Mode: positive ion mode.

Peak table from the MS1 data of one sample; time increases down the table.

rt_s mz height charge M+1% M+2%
856 530.477 6.2e1 - - -
856 544.489 5.6e1 - - -
856 444.365 3.9e1 - - -
856 527.447 7.1e1 - - -
856 454.372 4.9e1 - - -
856 469.454 4.8e1 - - -
856 624.641 4.3e1 - - -
856 459.371 3.9e1 - - -
857 424.389 1.3e2 - - -
857 439.410 9.3e1 - - -
857 592.580 9.1e1 - - -
857 396.349 6.8e1 - - -
857 558.512 5.8e1 - - -
857 549.514 5.7e1 - - -
857 503.441 5.6e1 - - -
857 461.394 5.5e1 - - -
857 154.980 5.0e1 - - -
857 435.381 4.9e1 - - -
857 593.576 4.6e1 - - -
857 501.430 4.2e1 - - -
857 484.491 4.2e1 - - -
857 419.342 3.7e1 - - -
857 520.492 9.0e1 - - -
857 594.592 7.7e1 - - -
857 460.400 6.9e1 - - -
857 554.551 5.6e1 - - -
857 648.635 4.5e1 - - -
857 447.379 4.3e1 - - -
858 428.423 9.4e1 - - -
858 473.392 4.4e1 - - -
858 443.343 4.2e1 - - -
858 534.502 9.6e1 - - -
858 560.522 8.0e1 - - -
858 584.487 6.3e1 - - -
858 516.466 6.3e1 - - -
858 591.568 4.3e1 - - -
858 747.575 3.7e1 - - -
859 614.499 1.4e2 - - -
859 477.433 6.7e1 - - -
859 512.423 6.3e1 - - -
859 458.382 4.3e1 - - -
859 630.602 4.2e1 - - -
859 642.596 3.9e1 - - -
859 618.596 6.6e1 - - -
859 406.350 3.8e1 - - -
859 644.616 3.7e1 - - -
860 422.376 9.4e1 - - -
860 186.985 9.3e1 - - -
860 608.608 7.1e1 - - -
860 607.592 4.3e1 - - -
860 523.500 4.3e1 - - -
860 541.546 3.9e1 - - -
860 284.914 3.7e1 - - -
860 600.542 5.3e1 1 55 -
861 468.461 1.0e2 - - -
861 427.405 7.1e1 - - -
861 487.394 5.9e1 - - -
861 313.917 3.8e1 - - -
862 492.456 1.3e2 - - -
862 590.562 9.2e1 - - -
862 551.533 6.5e1 - - -
862 622.626 5.9e1 - - -
862 421.355 5.0e1 - - -
862 158.968 4.3e1 - - -
862 517.461 4.1e1 - - -
862 606.598 7.9e1 - - -
862 472.393 4.5e1 - - -
862 366.331 4.1e1 - - -
863 616.578 6.6e1 - - -
863 423.369 6.1e1 - - -
863 507.471 5.7e1 - - -
863 672.520 3.8e1 - - -
863 584.492 6.4e1 - - -
863 425.394 6.2e1 - - -
863 115.970 4.7e1 - - -
863 377.330 4.6e1 - - -
863 525.522 4.4e1 - - -
863 142.992 4.4e1 - - -
863 703.543 4.1e1 - - -
864 526.437 1.5e2 - - -
864 426.413 1.4e2 - - -
864 528.433 1.1e2 - - -
864 530.467 7.9e1 - - -
864 542.457 6.4e1 - - -
864 512.418 5.7e1 - - -
864 485.388 5.7e1 - - -
864 596.617 5.7e1 - - -
864 420.365 5.5e1 - - -
864 513.430 5.0e1 - - -
864 313.911 4.6e1 - - -
864 522.502 1.1e2 - - -
864 467.435 1.1e2 - - -
864 580.581 9.5e1 1 48 -
864 141.988 8.1e1 - - -
864 446.384 6.5e1 - - -
864 540.445 6.5e1 - - -
864 379.315 4.8e1 - - -
864 498.508 4.3e1 - - -
864 543.462 3.7e1 - - -
865 565.548 6.8e1 - - -
